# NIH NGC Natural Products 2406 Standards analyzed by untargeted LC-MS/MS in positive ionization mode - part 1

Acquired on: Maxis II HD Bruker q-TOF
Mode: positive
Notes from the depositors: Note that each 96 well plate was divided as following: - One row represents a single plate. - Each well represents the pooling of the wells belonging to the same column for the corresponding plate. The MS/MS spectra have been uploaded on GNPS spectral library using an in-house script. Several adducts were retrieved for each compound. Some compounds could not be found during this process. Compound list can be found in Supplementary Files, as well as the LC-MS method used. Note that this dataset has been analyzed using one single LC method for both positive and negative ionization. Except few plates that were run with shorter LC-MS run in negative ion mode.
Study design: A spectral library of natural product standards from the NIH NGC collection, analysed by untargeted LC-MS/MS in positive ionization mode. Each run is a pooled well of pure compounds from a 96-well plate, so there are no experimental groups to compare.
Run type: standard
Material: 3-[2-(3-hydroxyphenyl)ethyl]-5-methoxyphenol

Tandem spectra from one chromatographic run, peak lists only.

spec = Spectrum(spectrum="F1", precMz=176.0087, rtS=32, ms2=[(72.9890, 4), (77.9901, 4), (86.0032, 34), (86.9928, 10), (95.0087, 100), (96.0008, 8), (104.0143, 52), (108.0103, 4), (116.0049, 47), (118.8371, 5), (118.9923, 3), (125.0083, 17), (137.0005, 9), (146.0087, 7)])

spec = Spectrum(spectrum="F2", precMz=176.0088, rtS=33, ms2=[(77.9894, 5), (86.0021, 10), (86.9928, 9), (87.9981, 7), (95.0081, 100), (96.0011, 11), (104.0140, 31), (116.0048, 17), (117.9987, 6), (125.0079, 8), (146.0078, 12)])

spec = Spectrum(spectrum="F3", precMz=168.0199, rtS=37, ms2=[(78.0143, 33), (83.9849, 14), (84.9635, 16), (87.0236, 14), (88.0192, 22), (91.9844, 15), (92.9927, 74), (97.0184, 24), (100.0013, 76), (100.9984, 46), (101.9976, 79), (102.9718, 16), (102.9981, 28), (108.0158, 100), (110.0032, 17), (110.9886, 13), (111.9998, 38), (121.9769, 11), (131.0072, 11), (138.9914, 46), (139.0146, 11), (152.0024, 14)])

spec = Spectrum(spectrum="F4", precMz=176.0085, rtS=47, ms2=[(76.9966, 11), (86.0020, 19), (86.9932, 4), (87.9979, 3), (89.9954, 3), (95.0089, 100), (95.9292, 3), (96.0038, 21), (97.9959, 6), (99.9907, 3), (104.0139, 70), (107.0026, 3), (107.0175, 3), (116.0048, 40), (118.9916, 3), (125.0081, 31), (146.0066, 13)])

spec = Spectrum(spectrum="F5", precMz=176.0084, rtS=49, ms2=[(76.9977, 6), (86.0037, 25), (86.9924, 15), (95.0084, 100), (95.0800, 3), (96.0005, 11), (99.0007, 3), (100.9817, 3), (104.0142, 46), (113.0188, 3), (116.0032, 9), (118.9934, 3), (125.0120, 27), (139.0076, 3), (146.0062, 10)])

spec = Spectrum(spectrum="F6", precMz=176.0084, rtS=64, ms2=[(79.1022, 3), (86.0026, 22), (86.9924, 6), (95.0082, 100), (95.9989, 7), (104.0127, 40), (107.0150, 3), (116.0050, 18), (116.9859, 4), (125.0112, 10), (137.0010, 4), (146.0062, 6)])

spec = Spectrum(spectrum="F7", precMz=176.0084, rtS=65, ms2=[(76.9983, 4), (86.0022, 29), (86.9873, 5), (95.0085, 100), (95.9981, 5), (104.0129, 30), (116.0045, 26), (125.0128, 5)])

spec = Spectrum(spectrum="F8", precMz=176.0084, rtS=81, ms2=[(76.9966, 9), (82.0042, 3), (85.9098, 9), (86.0035, 43), (86.9930, 11), (89.9982, 4), (95.0087, 100), (95.1057, 5), (95.9987, 5), (97.0020, 4), (99.0069, 5), (102.9503, 8), (104.0129, 74), (105.0097, 5), (108.9998, 5), (116.0070, 49), (116.9925, 3), (118.9781, 4), (120.9559, 6), (125.0072, 25), (146.0060, 8)])

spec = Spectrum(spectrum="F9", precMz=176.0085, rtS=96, ms2=[(77.9873, 9), (85.9471, 4), (86.0050, 25), (86.9943, 19), (95.0085, 100), (95.9996, 8), (97.9967, 3), (104.0150, 56), (105.0166, 5), (107.9879, 4), (115.9561, 3), (116.0051, 25), (125.0097, 21), (126.0129, 4)])

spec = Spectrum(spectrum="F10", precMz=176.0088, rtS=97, ms2=[(76.9978, 10), (77.9875, 5), (86.0037, 9), (86.9961, 6), (87.9940, 4), (95.0087, 100), (95.1071, 4), (95.9975, 9), (104.0128, 43), (104.9882, 3), (106.9624, 3), (107.0011, 5), (116.0050, 47), (125.0090, 9), (147.0035, 4)])

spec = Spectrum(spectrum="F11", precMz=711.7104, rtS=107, ms2=[(98.9737, 6), (107.0450, 4), (121.0633, 10), (127.0389, 3), (177.0106, 4), (201.0050, 5), (219.0169, 9), (237.0244, 22), (262.0185, 6), (280.0206, 10), (325.0598, 3), (368.0609, 6), (386.0750, 11), (398.1035, 11), (415.1184, 4), (439.0929, 5), (481.1333, 100), (482.1421, 21), (500.1026, 13), (501.1168, 5), (518.1171, 13)])

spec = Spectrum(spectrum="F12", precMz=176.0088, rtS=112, ms2=[(76.9942, 5), (78.9942, 4), (86.0035, 13), (86.9932, 6), (95.0092, 100), (95.0844, 5), (95.9993, 6), (96.0168, 5), (97.0043, 6), (104.0133, 81), (105.0129, 3), (109.9811, 5), (116.0053, 17), (118.9911, 4), (120.9521, 4), (125.0102, 17), (146.0056, 10)])

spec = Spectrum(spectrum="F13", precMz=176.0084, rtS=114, ms2=[(77.9834, 6), (78.9952, 5), (79.0189, 5), (86.0036, 44), (86.9927, 24), (87.9235, 4), (88.0079, 4), (95.0085, 100), (96.0001, 12), (97.9860, 4), (99.0043, 3), (100.9833, 4), (103.8466, 6), (104.0142, 57), (105.0134, 4), (107.0085, 6), (109.9923, 4), (116.0050, 18), (116.9967, 4), (125.0112, 19), (146.0094, 4)])

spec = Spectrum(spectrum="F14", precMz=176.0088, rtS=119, ms2=[(76.9976, 11), (77.9883, 4), (79.9988, 3), (86.0027, 31), (95.0088, 100), (96.0079, 10), (104.0129, 44), (109.9858, 4), (116.0048, 33), (125.0112, 9), (126.0075, 5), (146.0074, 7)])

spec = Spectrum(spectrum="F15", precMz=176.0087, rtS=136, ms2=[(76.9928, 5), (79.0163, 4), (86.0037, 30), (86.9941, 6), (87.0821, 5), (87.9303, 5), (88.9018, 5), (88.9728, 5), (95.0094, 100), (96.0002, 14), (96.9853, 5), (102.9506, 4), (104.0138, 58), (107.0041, 6), (110.9830, 7), (116.0052, 54), (117.0000, 6), (125.0084, 5), (138.9940, 4), (146.0058, 4)])

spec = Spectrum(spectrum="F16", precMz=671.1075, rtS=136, ms2=[(85.0269, 6), (133.0503, 12), (303.0512, 73), (304.0533, 3), (328.8864, 4), (359.0099, 5), (377.0191, 41), (378.0280, 12), (394.3880, 3), (394.6801, 3), (394.9809, 8), (395.0287, 100), (396.0363, 13), (397.0501, 8), (398.0420, 4), (454.0726, 15), (643.0484, 8), (644.1896, 3), (661.0511, 49), (662.0654, 16)])

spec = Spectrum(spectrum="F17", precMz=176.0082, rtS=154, ms2=[(76.9957, 6), (77.9875, 8), (86.0028, 29), (86.9941, 4), (95.0092, 100), (96.0076, 10), (104.0138, 40), (116.0043, 9), (116.1290, 6), (125.0110, 13), (138.9724, 3), (146.0071, 6)])

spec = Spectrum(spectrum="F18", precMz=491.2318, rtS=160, ms2=[(79.0200, 28), (105.0484, 4), (105.0739, 4), (117.0670, 5), (131.0846, 100), (132.0895, 4), (133.0979, 7), (145.0980, 8), (159.0797, 10), (177.0891, 22), (178.0947, 3), (233.1531, 90), (234.1563, 12)])

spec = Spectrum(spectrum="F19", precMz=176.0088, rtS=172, ms2=[(74.9739, 6), (85.9967, 32), (94.9559, 11), (94.9886, 9), (95.0086, 100), (97.9695, 8), (104.0139, 56), (105.0003, 5), (116.0053, 75), (117.0030, 8), (120.0892, 4), (125.0104, 11), (138.9739, 7), (146.0067, 8), (154.9699, 5)])

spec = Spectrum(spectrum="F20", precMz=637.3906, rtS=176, ms2=[(107.0834, 22), (109.1006, 12), (133.0987, 15), (147.1152, 15), (151.1071, 24), (219.1725, 17), (221.0742, 10), (223.0951, 20), (237.1830, 42), (238.1933, 10), (275.1286, 43), (277.1378, 13), (293.1383, 100), (294.1077, 13), (329.1701, 21), (347.1841, 21), (365.1967, 40), (583.3698, 13), (601.3716, 28), (603.3557, 12), (619.3890, 30), (637.3939, 25)])

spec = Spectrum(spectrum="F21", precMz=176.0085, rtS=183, ms2=[(72.9906, 6), (76.9976, 10), (86.0055, 21), (86.9941, 13), (95.0087, 100), (96.0000, 16), (97.9926, 3), (104.0137, 69), (108.0101, 6), (116.0051, 34), (146.0075, 4)])

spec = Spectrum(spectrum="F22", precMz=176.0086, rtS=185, ms2=[(76.9990, 5), (78.9931, 4), (86.0029, 26), (86.9881, 5), (95.0084, 100), (95.9974, 10), (100.9814, 5), (102.9497, 4), (104.0140, 52), (105.0113, 5), (116.0042, 16), (117.9954, 7), (125.0106, 15), (137.0039, 4), (146.0225, 3)])

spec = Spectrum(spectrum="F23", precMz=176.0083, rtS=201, ms2=[(74.9776, 3), (76.9976, 5), (86.0032, 18), (86.9891, 5), (95.0089, 100), (95.9994, 18), (96.9976, 4), (97.9956, 3), (100.9831, 3), (104.0131, 44), (116.0070, 17), (125.0110, 28), (146.0054, 9), (156.9714, 4)])

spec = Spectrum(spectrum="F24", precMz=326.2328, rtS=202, ms2=[(107.0488, 4), (112.0755, 10), (138.0898, 4), (164.1078, 5), (192.1366, 12), (292.2258, 100), (293.2322, 22)])

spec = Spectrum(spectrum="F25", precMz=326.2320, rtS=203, ms2=[(84.0820, 6), (86.0958, 6), (112.0735, 8), (140.1083, 3), (150.0910, 3), (164.1090, 9), (178.1291, 4), (192.1371, 16), (249.2112, 3), (292.2280, 100), (293.2313, 13)])

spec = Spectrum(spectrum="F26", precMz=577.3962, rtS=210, ms2=[(278.2087, 38), (300.1917, 100), (301.1960, 13)])

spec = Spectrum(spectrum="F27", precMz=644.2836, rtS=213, ms2=[(105.0703, 5), (119.0492, 9), (133.0635, 6), (134.0684, 4), (137.0597, 14), (147.0811, 6), (149.0566, 6), (151.0730, 5), (161.0587, 22), (203.0844, 5), (239.1040, 7), (245.0968, 5), (249.0956, 6), (257.1171, 100), (258.1225, 19), (259.0800, 7), (267.1006, 6), (291.1017, 36), (292.1021, 5), (297.1030, 6), (323.1217, 17), (568.2367, 6)])

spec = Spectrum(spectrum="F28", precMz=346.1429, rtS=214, ms2=[(95.0462, 11), (105.0335, 100), (106.0353, 7), (115.9760, 10), (171.9328, 6), (209.1218, 4), (212.0164, 6), (215.0938, 7), (225.0618, 5), (225.0862, 5), (263.0677, 5), (268.1398, 8), (346.1445, 15)])

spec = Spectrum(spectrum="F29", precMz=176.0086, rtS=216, ms2=[(69.9859, 4), (79.0150, 5), (81.0032, 3), (86.0039, 16), (86.9964, 11), (92.9825, 5), (94.8978, 4), (95.0083, 100), (95.9987, 20), (103.9561, 4), (104.0143, 68), (116.0056, 22), (116.1438, 6), (125.0109, 25), (126.0090, 4), (130.0017, 3), (146.0071, 23)])

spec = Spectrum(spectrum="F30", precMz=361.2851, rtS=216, ms2=[(86.0970, 19), (93.0720, 5), (95.0487, 5), (107.0497, 9), (111.9737, 4), (112.0756, 5), (117.0683, 5), (121.0624, 4), (128.1075, 4), (128.9243, 4), (131.0842, 4), (196.1344, 4), (230.9599, 4), (248.2067, 5), (258.1861, 3), (273.1158, 5), (273.1946, 3), (276.0086, 5), (276.1938, 100), (277.0947, 3), (277.2025, 22), (278.2118, 4)])

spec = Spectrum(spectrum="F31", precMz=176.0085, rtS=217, ms2=[(77.9880, 3), (79.0092, 4), (83.9680, 3), (86.0033, 33), (86.9769, 4), (95.0094, 100), (95.9994, 10), (97.0060, 4), (104.0130, 48), (106.9999, 4), (109.9864, 7), (116.0059, 35), (116.9935, 4), (125.0091, 11), (137.1450, 4), (146.0046, 5)])

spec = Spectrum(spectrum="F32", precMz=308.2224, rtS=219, ms2=[(79.0517, 9), (81.0327, 11), (84.0793, 8), (86.0954, 12), (91.0542, 6), (93.0686, 5), (105.0469, 6), (107.0485, 12), (112.0760, 25), (138.0914, 17), (145.0986, 8), (149.0980, 5), (152.1053, 6), (155.0834, 8), (164.1079, 15), (173.0930, 9), (195.1359, 5), (209.0698, 9), (248.1996, 12), (276.1946, 94), (277.1971, 7), (308.2199, 100)])

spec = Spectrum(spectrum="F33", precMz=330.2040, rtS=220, ms2=[(77.0387, 11), (105.0305, 7), (125.0094, 8), (131.0807, 3), (136.0590, 5), (149.0596, 10), (214.1205, 3), (223.1796, 5), (225.0759, 3), (253.0494, 8), (253.0812, 21), (258.0995, 10), (295.2188, 13), (295.2483, 7), (330.2006, 100)])

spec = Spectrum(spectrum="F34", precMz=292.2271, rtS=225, ms2=[(79.0546, 4), (81.0317, 3), (84.0788, 4), (85.0608, 3), (94.9809, 3), (95.0497, 5), (105.0472, 3), (105.0703, 11), (107.0488, 5), (111.0677, 4), (112.0724, 9), (133.1004, 4), (134.0954, 6), (136.1186, 4), (138.0487, 3), (150.1182, 4), (164.1034, 3), (165.1085, 4), (175.1057, 4), (215.1141, 3), (260.1930, 3), (292.2233, 100)])

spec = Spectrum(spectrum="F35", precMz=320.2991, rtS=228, ms2=[(86.0971, 4), (106.0652, 5), (122.0587, 5), (135.0789, 10), (144.0715, 5), (152.1121, 4), (162.9715, 4), (163.9817, 16), (170.9986, 4), (178.0729, 6), (180.9830, 5), (198.9946, 5), (211.0246, 14), (214.0946, 7), (222.0701, 6), (229.0370, 8), (235.1071, 4), (242.2842, 100), (243.2888, 18), (252.0281, 4), (258.1249, 5), (266.0812, 6)])

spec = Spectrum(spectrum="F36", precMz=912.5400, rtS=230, ms2=[(412.2451, 4), (434.2312, 5), (466.2570, 97), (467.2601, 28), (468.2647, 6), (469.2764, 100), (470.2795, 22)])

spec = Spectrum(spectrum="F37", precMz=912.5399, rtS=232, ms2=[(135.0435, 3), (301.2104, 4), (411.3158, 5), (466.1680, 5), (466.2559, 75), (467.2579, 25), (468.2720, 11), (469.0993, 5), (469.2714, 100), (469.9140, 5), (470.2773, 27), (483.2230, 3), (621.2938, 3)])

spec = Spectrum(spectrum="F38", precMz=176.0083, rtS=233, ms2=[(86.0036, 41), (95.0084, 100), (95.1294, 4), (96.0021, 11), (104.0146, 42), (107.0014, 5), (108.0106, 3), (116.0059, 22), (118.0002, 4), (125.0086, 6), (146.0057, 11)])

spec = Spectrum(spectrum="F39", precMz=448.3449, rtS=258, ms2=[(79.0520, 11), (81.0656, 4), (83.0511, 6), (85.0197, 9), (93.0699, 4), (100.0814, 7), (113.1091, 7), (119.0863, 5), (128.1059, 19), (131.0700, 6), (142.1221, 5), (154.1245, 7), (158.1127, 6), (243.2149, 4), (251.2301, 4), (268.2570, 4), (298.2448, 4), (324.3169, 4), (346.2560, 5), (352.3200, 100), (353.3191, 5), (370.3308, 79)])

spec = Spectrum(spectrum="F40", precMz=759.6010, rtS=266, ms2=[(86.0962, 8), (98.0939, 5), (112.0764, 9), (119.0830, 4), (131.0498, 5), (135.0424, 14), (141.1260, 3), (283.1680, 5), (346.3123, 7), (348.3274, 5), (360.3220, 4), (362.3069, 42), (362.3414, 34), (363.3079, 33), (363.3421, 9), (364.3200, 13), (384.2886, 5), (385.2859, 3), (396.2531, 100), (397.2562, 22), (398.2534, 4), (398.3044, 4)])

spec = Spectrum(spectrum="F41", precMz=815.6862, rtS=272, ms2=[(81.0709, 8), (88.1099, 7), (93.0694, 7), (109.1021, 11), (121.1002, 7), (182.1543, 7), (184.0777, 6), (187.1469, 7), (275.2382, 16), (304.2561, 6), (372.3420, 6), (373.3303, 7), (374.3378, 100), (375.3518, 24), (389.3209, 8), (390.3375, 62), (391.3373, 16), (412.3187, 51), (413.3215, 6), (418.2323, 21), (419.2332, 10), (428.3088, 12)])

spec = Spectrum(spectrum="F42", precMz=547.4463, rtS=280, ms2=[(95.0866, 5), (100.0389, 5), (109.1012, 3), (121.1040, 3), (142.1236, 3), (156.1017, 28), (174.1150, 6), (374.3427, 100), (375.3465, 23), (528.4796, 4)])

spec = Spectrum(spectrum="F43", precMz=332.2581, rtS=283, ms2=[(70.0289, 4), (81.0354, 12), (91.0562, 7), (96.0884, 4), (107.0542, 6), (109.0284, 23), (112.0748, 10), (117.0707, 6), (119.0863, 7), (121.0285, 8), (123.0428, 8), (135.0420, 4), (137.0950, 4), (137.1322, 4), (149.0584, 5), (179.1021, 5), (193.1106, 5), (206.1150, 4), (219.1759, 7), (239.0620, 4), (274.1253, 3), (332.2590, 100)])

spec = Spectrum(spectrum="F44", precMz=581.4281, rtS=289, ms2=[(123.0047, 11), (208.0528, 3), (208.0953, 100), (209.0996, 11), (396.3258, 31), (397.3251, 5), (581.4320, 72)])

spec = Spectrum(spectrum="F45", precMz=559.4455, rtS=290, ms2=[(95.0831, 4), (103.0391, 4), (110.0564, 4), (135.1165, 4), (168.1015, 49), (169.1057, 4), (186.1141, 17), (287.2399, 4), (374.3409, 100), (375.3471, 56), (376.3529, 11)])

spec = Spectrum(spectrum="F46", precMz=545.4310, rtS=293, ms2=[(71.0852, 4), (80.0581, 6), (82.0664, 5), (83.0833, 4), (110.1060, 5), (123.1217, 5), (126.0915, 4), (164.1065, 5), (184.0973, 10), (186.1174, 5), (224.2024, 7), (252.9577, 6), (261.2629, 7), (309.8607, 7), (362.3039, 6), (362.3425, 100), (363.0645, 5), (363.3483, 23), (363.6750, 5), (374.3373, 6), (467.1088, 6), (467.5400, 8)])

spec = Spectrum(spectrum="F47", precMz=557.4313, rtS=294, ms2=[(95.0857, 6), (138.0914, 4), (168.1039, 6), (184.0970, 18), (217.2019, 3), (259.2400, 3), (374.3431, 100), (375.3473, 26)])

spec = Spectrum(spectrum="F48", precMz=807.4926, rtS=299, ms2=[(84.0795, 3), (112.0771, 3), (135.0444, 12), (187.0760, 4), (283.1698, 7), (311.1638, 4), (394.2393, 100), (395.2413, 21), (396.2472, 4), (704.3975, 3), (789.4865, 7), (790.4953, 3)])

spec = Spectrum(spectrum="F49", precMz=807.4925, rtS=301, ms2=[(84.0802, 4), (112.0731, 5), (135.0438, 15), (145.0643, 3), (157.0675, 3), (283.1695, 14), (394.2390, 100), (395.2442, 21), (396.2463, 4), (789.4844, 6)])

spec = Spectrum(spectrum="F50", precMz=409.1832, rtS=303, ms2=[(87.0222, 9), (89.0431, 7), (114.0361, 9), (115.0467, 7), (116.0550, 48), (119.0533, 6), (128.1424, 15), (130.1613, 6), (148.0236, 8), (150.0997, 6), (160.1165, 8), (172.1168, 100), (172.9388, 12), (173.1136, 17), (180.1398, 10), (197.0515, 7), (204.0862, 81), (208.9082, 6), (320.1569, 12), (374.3449, 13), (375.2842, 7), (375.3520, 8)])

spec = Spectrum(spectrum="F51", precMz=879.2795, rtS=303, ms2=[(116.0522, 19), (128.1453, 4), (172.1157, 44), (173.1215, 6), (286.0366, 8), (471.1076, 100), (472.1089, 14), (473.1025, 19)])

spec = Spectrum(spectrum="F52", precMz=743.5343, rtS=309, ms2=[(93.0687, 3), (95.0843, 5), (98.0996, 3), (131.0494, 4), (135.0429, 29), (152.1063, 3), (154.1202, 4), (161.0578, 7), (173.0577, 4), (185.0577, 5), (247.2047, 6), (275.1963, 4), (347.1610, 3), (348.2869, 5), (396.2522, 49), (397.2511, 13), (464.2783, 4), (630.4481, 8), (658.4395, 13), (659.4424, 7), (670.4487, 4), (743.5314, 100)])

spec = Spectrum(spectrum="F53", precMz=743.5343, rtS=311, ms2=[(86.0963, 5), (95.0839, 6), (97.1007, 5), (98.0942, 4), (107.0471, 5), (112.0754, 5), (121.1001, 4), (135.0429, 28), (135.1155, 5), (161.0572, 3), (247.2050, 7), (275.2010, 5), (348.2867, 7), (349.2904, 3), (396.2522, 48), (397.2558, 10), (464.2738, 3), (630.4526, 4), (658.4448, 13), (659.4435, 5), (670.4391, 5), (743.5316, 100)])

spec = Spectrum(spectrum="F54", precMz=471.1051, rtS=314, ms2=[(81.0717, 6), (83.0480, 6), (97.0648, 6), (116.0502, 53), (120.9793, 5), (129.1480, 5), (135.1152, 5), (172.1125, 91), (173.1144, 5), (177.1585, 5), (189.0423, 5), (193.9647, 5), (204.0839, 10), (241.9752, 5), (252.0425, 5), (286.0334, 8), (288.8693, 5), (303.2303, 6), (339.1575, 6), (385.3089, 7), (394.3121, 6), (471.1076, 100)])

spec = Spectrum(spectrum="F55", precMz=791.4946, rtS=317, ms2=[(84.0807, 4), (86.0967, 4), (87.0988, 4), (98.0935, 7), (112.0747, 19), (123.0401, 3), (131.0490, 9), (135.0422, 48), (136.0464, 4), (149.0359, 4), (161.0566, 6), (173.0952, 4), (302.2080, 8), (311.1666, 5), (346.3079, 6), (396.2511, 42), (397.2572, 18), (621.3256, 4), (678.4068, 11), (706.4045, 16), (707.4071, 8), (791.4969, 100)])

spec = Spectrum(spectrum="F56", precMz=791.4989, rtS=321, ms2=[(86.0951, 13), (98.0954, 5), (107.0848, 5), (112.0759, 13), (131.0484, 5), (135.0427, 31), (147.1163, 4), (157.0634, 5), (161.0566, 10), (173.0560, 3), (187.0750, 4), (283.1684, 6), (302.2074, 5), (346.3047, 4), (362.3325, 3), (396.2510, 61), (397.2556, 19), (412.2495, 6), (679.4203, 3), (706.4041, 12), (707.4162, 6), (791.4966, 100)])

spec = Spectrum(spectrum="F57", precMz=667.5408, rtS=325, ms2=[(86.0950, 8), (95.0854, 4), (112.0753, 8), (248.1990, 5), (276.1947, 48), (277.1979, 8), (294.2045, 100), (295.2089, 10), (374.3401, 82), (375.3440, 17)])

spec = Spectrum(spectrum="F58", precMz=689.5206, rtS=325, ms2=[(316.1867, 100), (317.1907, 19), (396.3222, 5), (689.5193, 91)])

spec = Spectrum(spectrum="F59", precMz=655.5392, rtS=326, ms2=[(86.0945, 4), (95.0869, 3), (112.0767, 7), (209.1167, 7), (248.1960, 3), (276.1940, 54), (277.1993, 7), (294.2053, 100), (295.2086, 17), (362.3416, 50), (363.3408, 10)])

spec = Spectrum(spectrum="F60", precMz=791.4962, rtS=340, ms2=[(86.0945, 8), (110.0231, 10), (112.0759, 9), (131.0480, 4), (135.0423, 9), (166.0853, 77), (354.2350, 4), (396.2574, 5), (706.4139, 13), (707.4155, 8), (791.4984, 100)])

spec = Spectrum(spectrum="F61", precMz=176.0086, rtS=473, ms2=[(76.9983, 9), (77.9882, 6), (86.0024, 20), (86.9927, 11), (95.0090, 100), (95.9994, 6), (104.0146, 49), (107.0015, 3), (109.9890, 3), (116.0054, 31), (125.0101, 13), (146.0083, 8)])

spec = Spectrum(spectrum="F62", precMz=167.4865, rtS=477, ms2=[(78.0168, 12), (88.0017, 18), (92.9835, 18), (100.0026, 38), (100.9932, 51), (101.9782, 21), (101.9963, 100), (102.9677, 38), (104.9664, 13), (108.0152, 47), (109.0059, 42), (111.0040, 45), (118.0083, 25), (120.9790, 27), (133.9876, 11), (134.9889, 12), (138.0184, 35), (140.9880, 9), (152.9591, 13), (155.9538, 53), (156.9519, 16), (163.9595, 9)])

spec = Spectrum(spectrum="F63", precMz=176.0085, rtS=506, ms2=[(77.9865, 12), (86.0028, 12), (86.9939, 9), (91.0878, 4), (95.0089, 100), (95.9969, 10), (100.0002, 4), (102.9516, 5), (104.0138, 33), (105.0114, 3), (116.0041, 26), (125.0117, 6), (146.0056, 6)])
